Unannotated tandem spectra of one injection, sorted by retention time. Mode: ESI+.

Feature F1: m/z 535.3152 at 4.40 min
# 25-60%
127.114; 134.057; 136.064; 159.084; 159.122; 171.070; 175.118; 191.069; 211.128; 214.169; 235.147; 250.072; 268.155; 291.170; 295.159; 305.092; 310.173; 333.143; 403.170; 435.220; 445.186; 451.291; 499.169; 499.316; 524.766
# >60%
107.081; 148.059; 279.146; 323.179; 333.299; 381.193; 387.200; 447.335; 528.647; 533.261; 533.303

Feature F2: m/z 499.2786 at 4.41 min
# 5-25%
81.057; 105.071; 115.052; 163.075; 165.074; 168.113; 175.151; 183.107; 184.073; 188.072; 189.120; 195.095; 196.042; 213.068; 220.176; 224.126; 244.105; 247.164; 252.911; 281.134; 285.041; 303.171; 311.220; 321.202; 363.194; 379.197; 379.224; 380.198; 427.222; 449.680; 479.341; 481.271; 483.351
# 25-60%
464.274; 465.285
# >60%
499.284

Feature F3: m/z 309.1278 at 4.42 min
# <5%
88.047; 101.060; 109.103; 143.083; 167.110; 218.074; 229.196; 231.124; 263.011; 263.215; 264.055; 274.717; 281.094; 292.207; 293.164
# 5-25%
125.059; 134.117; 137.059; 163.052; 177.110; 193.120; 215.187; 231.051; 235.153; 264.191; 273.184; 276.168; 291.196; 293.204; 307.177
# >60%
309.129

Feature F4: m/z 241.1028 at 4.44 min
# 5-25%
93.080; 113.062; 123.081; 147.113; 163.080; 163.106; 165.085; 177.166; 199.135; 205.112; 207.133; 224.112
# >60%
241.103

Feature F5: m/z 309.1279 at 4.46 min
# <5%
175.110
# 5-25%
99.042; 113.064; 116.016; 117.017; 125.095; 139.074; 169.130; 170.120; 175.152; 180.064; 187.079; 192.106; 193.131; 193.156; 199.150; 202.103; 206.063; 225.115; 227.133; 247.211; 249.008; 251.159; 254.058; 254.166; 263.215; 266.147; 270.145; 273.179; 276.204; 288.099; 288.143; 293.209; 307.126; 307.181
# >60%
309.129

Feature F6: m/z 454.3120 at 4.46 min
# 5-25%
82.044; 99.080; 111.044; 119.080; 125.059; 135.083; 135.134; 145.077; 155.070; 161.096; 161.116; 163.037; 167.141; 171.117; 190.121; 191.141; 209.073; 225.100; 227.126; 231.115; 233.193; 255.091; 270.102; 273.089; 293.182; 303.119; 311.128; 361.239; 407.210; 415.231; 416.254; 437.250; 448.186; 451.261; 452.274
# >60%
454.318

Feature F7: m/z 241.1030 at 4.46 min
# <5%
129.173; 218.048
# 5-25%
99.043; 112.046; 134.066; 159.107; 163.065; 183.094; 223.156; 232.106; 239.288
# >60%
241.106

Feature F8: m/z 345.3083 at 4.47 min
# 5-25%
143.126; 154.093; 157.099; 157.119; 163.071; 181.121; 183.105; 185.134; 189.119; 191.130; 195.107; 229.142; 233.193; 234.125; 243.107; 249.077; 265.189; 282.017; 291.190; 294.199; 295.197; 302.014; 311.226; 312.223; 326.190; 328.276; 329.164; 329.200; 330.140; 343.128
# 25-60%
224.885; 241.235; 309.205; 314.114; 345.310
# >60%
240.233

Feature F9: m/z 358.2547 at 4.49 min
# 5-25%
105.032; 151.062; 162.095; 185.099; 187.107; 205.089; 251.172; 252.091; 253.078; 284.164; 299.181; 325.280; 338.204; 340.122; 340.364; 341.188; 356.181
# 25-60%
85.029; 119.097; 160.116; 163.074; 165.131; 167.110; 180.115; 183.142; 186.086; 206.154; 223.200; 228.124; 234.070; 240.232; 246.069; 270.109; 338.160; 341.243
# >60%
358.258

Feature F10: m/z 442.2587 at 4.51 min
# 5-25%
83.050; 99.083; 100.081; 109.101; 135.115; 145.101; 149.059; 149.098; 161.136; 171.113; 172.126; 179.109; 184.070; 188.121; 189.126; 191.138; 193.089; 206.163; 219.134; 258.147; 267.211; 285.217; 301.097; 322.244; 356.929; 358.130; 396.261; 423.214; 424.227; 427.263; 435.166; 440.266
# 25-60%
157.101; 303.233; 321.244
# >60%
442.260

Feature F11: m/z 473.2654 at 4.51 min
# 5-25%
93.072; 95.083; 117.019; 121.067; 127.072; 133.107; 145.058; 149.130; 153.061; 183.104; 185.085; 195.140; 209.047; 213.094; 213.176; 226.131; 227.130; 231.213; 233.078; 245.140; 275.087; 296.238; 323.190; 325.205; 343.166; 357.249; 370.240; 418.243; 427.918; 438.229; 439.298; 455.199; 456.264; 457.276
# 25-60%
265.102
# >60%
473.268

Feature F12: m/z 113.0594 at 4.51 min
# <5%
113.115
# 5-25%
112.907; 113.085; 113.100
# >60%
113.060

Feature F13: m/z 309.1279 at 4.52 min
# 5-25%
99.049; 116.016; 118.032; 123.096; 153.024; 161.100; 166.953; 167.010; 169.078; 169.123; 173.139; 175.110; 181.119; 188.108; 193.126; 211.163; 215.146; 218.109; 219.078; 221.066; 233.148; 241.142; 249.061; 265.173; 265.195; 273.152; 273.178; 275.050; 275.201; 280.133; 282.160; 287.116; 291.194; 292.227; 293.181
# >60%
309.130

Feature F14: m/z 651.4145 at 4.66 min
# 5-25%
133.083; 143.100; 150.067; 179.109; 213.085; 221.155; 233.114; 262.214; 263.082; 263.216; 268.164; 290.110; 306.226; 307.270; 309.127; 313.109; 316.182; 339.174; 355.038; 366.202; 367.281; 368.312; 373.194; 391.128; 444.193; 549.717; 585.333; 588.899; 607.352; 631.304; 648.352; 649.364; 651.409
# 25-60%
240.228; 366.275
# >60%
365.276

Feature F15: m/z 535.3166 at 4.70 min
# 5-25%
83.050; 124.999; 143.107; 144.006; 151.113; 175.149; 193.053; 213.117; 222.056; 227.099; 243.212; 247.160; 251.116; 253.198; 267.154; 277.141; 283.188; 294.174; 307.182; 309.163; 312.221; 319.135; 334.284; 344.169; 345.142; 351.254; 394.238; 437.220; 519.325; 532.255; 533.312
# 25-60%
184.073; 185.074; 419.232; 518.328
# >60%
535.322

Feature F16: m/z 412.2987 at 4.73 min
# 5-25%
93.070; 105.034; 112.041; 113.093; 127.074; 135.120; 136.089; 143.110; 145.048; 145.115; 151.074; 197.117; 199.131; 203.143; 223.129; 235.165; 273.187; 289.178; 295.070; 303.098; 347.154; 351.210; 359.220; 370.153; 379.229; 388.164; 393.219; 395.208; 402.670; 410.270
# 25-60%
81.077; 113.064; 121.063; 186.078; 278.167
# >60%
412.304

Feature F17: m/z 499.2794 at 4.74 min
# 5-25%
93.069; 99.079; 116.018; 119.097; 149.108; 159.054; 161.096; 161.131; 162.022; 164.017; 171.121; 172.131; 185.069; 189.126; 192.194; 195.190; 221.092; 223.111; 225.042; 245.154; 275.830; 285.199; 299.251; 303.227; 321.248; 347.213; 356.169; 362.253; 379.243; 386.193; 391.215; 396.263; 481.277; 482.250; 497.229
# >60%
499.285

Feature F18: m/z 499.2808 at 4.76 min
# 5-25%
91.054; 105.072; 107.054; 107.093; 109.062; 137.101; 139.083; 143.110; 145.029; 148.083; 159.119; 168.110; 171.116; 183.121; 187.147; 200.114; 205.160; 225.141; 250.128; 251.137; 252.189; 267.760; 276.111; 295.155; 311.258; 314.834; 352.133; 353.116; 356.222; 361.204; 466.257; 481.265
# 25-60%
162.022; 193.081; 482.260
# >60%
499.286

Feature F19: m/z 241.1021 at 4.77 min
# 5-25%
75.043; 98.972; 113.062; 113.115; 121.102; 124.114; 149.040; 183.172; 209.072; 223.093
# 25-60%
223.130
# >60%
241.103

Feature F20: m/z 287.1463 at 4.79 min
# <5%
113.931; 156.091; 158.056; 166.077; 171.095; 183.067; 225.147; 227.174; 243.063; 265.104
# 5-25%
103.126; 114.064; 133.099; 143.083; 157.101; 159.096; 171.116; 175.112; 183.118; 211.152; 213.166; 229.154; 231.108; 238.167; 240.230; 241.241; 251.121; 253.129; 253.193; 257.069; 262.042; 271.156; 285.162; 285.291
# 25-60%
271.205
# >60%
113.060

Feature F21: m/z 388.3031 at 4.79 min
# 5-25%
81.031; 125.095; 145.043; 152.116; 165.133; 166.172; 169.088; 181.121; 191.102; 198.083; 200.190; 211.159; 226.125; 227.162; 227.204; 231.108; 243.209; 266.250; 270.121; 271.170; 284.267; 298.246; 311.222; 317.096; 324.196; 324.946; 335.268; 343.246; 346.130; 349.160; 351.253; 369.268; 373.128; 373.240
# 25-60%
386.290
# >60%
388.307

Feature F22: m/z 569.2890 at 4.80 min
# 5-25%
137.099; 141.094; 177.065; 184.073; 189.117; 221.080; 227.060; 239.124; 241.099; 251.126; 252.128; 254.112; 255.164; 265.198; 271.219; 289.195; 290.100; 308.733; 350.143; 409.187; 483.139; 537.293; 540.307
# 25-60%
125.055; 169.124; 178.134; 227.132; 235.131; 237.173; 247.135; 277.181; 316.384; 404.193; 552.382; 567.324
# >60%
569.290

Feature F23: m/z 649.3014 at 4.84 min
# 5-25%
138.026; 147.116; 152.087; 178.058; 192.069; 214.139; 217.106; 229.148; 259.204; 261.136; 291.191; 314.146; 316.286; 323.200; 334.168; 335.168; 337.226; 338.106; 345.112; 347.176; 359.174; 369.246; 373.213; 434.231; 435.216; 531.782; 537.044; 605.296; 628.350; 646.391; 647.351
# 25-60%
155.070; 173.081; 335.217; 389.177
# >60%
649.307

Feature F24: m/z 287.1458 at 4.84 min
# <5%
225.159
# 5-25%
88.050; 104.107; 114.064; 137.010; 147.118; 153.170; 165.129; 172.989; 183.172; 189.117; 199.099; 199.161; 202.004; 217.160; 219.181; 231.115; 235.082; 239.106; 240.238; 241.235; 247.079; 251.203; 253.221; 263.098; 265.150; 267.190; 268.161; 270.177; 271.209; 277.085; 285.292
# >60%
113.060

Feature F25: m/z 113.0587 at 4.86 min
# >60%
113.060

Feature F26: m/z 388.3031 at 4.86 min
# 5-25%
85.018; 95.085; 101.046; 107.085; 111.122; 113.060; 125.102; 147.070; 155.086; 167.105; 169.087; 189.131; 199.074; 209.050; 209.188; 226.182; 227.124; 239.130; 243.088; 251.131; 258.118; 273.115; 296.008; 303.202; 309.147; 311.248; 323.279; 325.209; 325.244; 343.125; 349.165; 355.210; 368.172; 372.152; 378.178
# >60%
388.306

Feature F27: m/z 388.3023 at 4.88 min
# 5-25%
85.027; 115.099; 143.100; 144.102; 146.050; 165.164; 167.110; 183.134; 184.067; 187.081; 191.176; 209.193; 219.136; 227.111; 230.140; 241.111; 246.159; 263.214; 268.184; 272.046; 285.202; 291.199; 297.063; 300.157; 306.926; 307.129; 311.217; 340.286; 351.209; 353.317; 355.192; 361.188; 372.186; 373.255; 377.155
# >60%
388.307

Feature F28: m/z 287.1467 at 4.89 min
# 5-25%
99.091; 111.120; 114.064; 167.112; 169.160; 171.100; 198.102; 229.156; 235.174; 235.205; 240.230; 241.139; 241.234; 249.010; 249.067; 251.197; 253.078; 253.237; 266.117; 267.183; 268.203; 269.097; 285.145; 285.303
# >60%
113.060

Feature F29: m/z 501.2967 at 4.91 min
# 5-25%
95.077; 97.099; 107.084; 116.022; 141.131; 144.010; 161.107; 163.149; 171.103; 175.137; 189.169; 196.154; 204.180; 250.122; 253.040; 273.046; 278.243; 281.251; 295.205; 305.249; 306.255; 313.158; 332.224; 333.164; 360.190; 363.247; 380.259; 412.277; 450.296; 469.359; 483.279; 484.294; 485.308; 498.269; 499.259
# >60%
501.299

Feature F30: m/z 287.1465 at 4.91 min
# <5%
183.164; 184.068; 235.202; 271.203; 283.027; 285.127
# 5-25%
95.038; 111.116; 113.121; 114.040; 114.063; 115.040; 139.081; 153.118; 179.138; 187.019; 200.086; 215.020; 236.128; 240.222; 241.230; 253.148; 255.247; 267.109; 271.230; 285.289
# >60%
113.060

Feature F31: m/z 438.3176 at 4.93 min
# <5%
121.098; 123.083; 125.104; 133.101; 145.099; 171.114; 177.121; 177.158; 183.029; 190.016; 193.117; 203.137; 227.089; 233.193; 235.101; 248.176; 277.220; 279.221; 291.771; 300.092; 306.108; 309.203; 319.054; 329.156; 339.178; 385.286; 400.232
# 5-25%
91.052; 95.089; 155.105; 179.141; 289.104; 305.356; 336.287; 436.276
# >60%
438.321

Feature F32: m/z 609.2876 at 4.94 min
# 5-25%
77.972; 106.057; 107.054; 167.108; 197.112; 206.086; 223.135; 235.006; 251.121; 261.106; 265.147; 267.142; 286.206; 296.142; 300.117; 314.202; 321.149; 321.191; 383.225; 384.235; 393.693; 397.186; 403.129; 403.246; 405.183; 422.178; 424.227; 437.217; 439.213; 449.245; 539.766; 589.421; 606.823; 607.333
# 25-60%
137.101
# >60%
609.292

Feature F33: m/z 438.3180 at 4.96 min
# <5%
95.086; 96.085; 99.079; 107.091; 154.135; 175.167; 259.175; 306.048; 376.216; 415.217
# 5-25%
93.066; 107.048; 113.095; 120.092; 131.086; 135.117; 139.079; 144.100; 149.135; 179.143; 180.155; 181.086; 185.050; 217.183; 223.122; 270.979; 277.217; 278.220; 295.189; 306.174; 336.177; 379.253; 395.262; 406.314; 407.161
# >60%
438.321

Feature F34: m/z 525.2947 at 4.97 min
# 5-25%
95.083; 99.044; 99.078; 121.100; 144.007; 145.062; 155.053; 156.007; 162.020; 163.113; 165.075; 169.102; 187.147; 189.059; 190.159; 197.133; 203.146; 207.127; 215.145; 219.148; 229.075; 231.173; 243.172; 307.167; 311.234; 340.183; 349.208; 381.242; 422.269; 428.185; 438.141; 507.290; 509.277; 522.268; 522.357
# >60%
525.300

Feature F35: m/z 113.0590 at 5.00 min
# 5-25%
112.966
# >60%
113.060

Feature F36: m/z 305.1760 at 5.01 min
# <5%
107.089; 112.882; 115.074; 139.090; 191.176; 249.067; 271.212; 286.252; 286.276; 287.202; 289.062; 295.679
# 5-25%
113.100; 114.063; 168.056; 171.103; 175.004; 177.107; 182.130; 188.151; 202.077; 218.073; 243.147; 263.085; 268.314; 275.033; 284.154; 287.116; 287.147; 287.189; 305.176
# >60%
113.060

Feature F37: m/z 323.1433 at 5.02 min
# 5-25%
95.086; 109.101; 110.066; 111.079; 155.105; 157.103; 160.166; 169.100; 193.006; 199.006; 225.075; 227.165; 233.035; 237.109; 249.149; 279.034; 279.819; 283.070; 289.181; 290.225; 305.174; 306.212; 308.257; 321.201
# >60%
323.147

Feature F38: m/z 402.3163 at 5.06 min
# 5-25%
95.075; 111.075; 111.115; 125.130; 129.066; 139.111; 167.074; 189.163; 198.197; 205.080; 211.127; 213.053; 213.158; 227.126; 231.102; 243.128; 245.076; 247.091; 247.138; 251.136; 271.153; 272.032; 275.112; 307.230; 325.215; 326.235; 330.197; 336.286; 341.985; 373.008; 385.164; 386.216; 390.206; 400.218; 400.278
# >60%
402.321

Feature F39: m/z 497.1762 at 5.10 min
# 5-25%
110.106; 123.034; 129.050; 135.112; 156.074; 163.019; 189.119; 194.164; 197.133; 201.163; 212.138; 213.041; 233.102; 235.097; 252.223; 253.119; 255.084; 261.057; 277.070; 289.123; 294.085; 297.222; 298.273; 307.985; 327.154; 340.176; 349.223; 361.230; 363.220; 400.199; 415.229; 416.269; 459.312
# 25-60%
233.070; 360.148
# >60%
497.177

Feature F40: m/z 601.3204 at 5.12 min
# 5-25%
101.093; 133.101; 139.048; 139.075; 155.110; 157.083; 181.126; 189.122; 199.151; 226.083; 254.140; 273.184; 291.835; 303.042; 411.218; 419.249; 438.216; 549.357; 576.324; 583.276; 585.328; 591.245; 598.452; 598.881; 599.247
# 25-60%
227.124; 228.132; 376.204; 409.216; 413.209; 415.237; 565.301; 569.336; 584.300; 599.338
# >60%
598.326

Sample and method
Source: Homo sapiens
Acquired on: maXis
Sample: method: reverse phase C18, positive ESI, Maxis Impact II; clinical group: healthy; time: Week 3; material: skin swab, armpit
Title: Lululemon clothes study
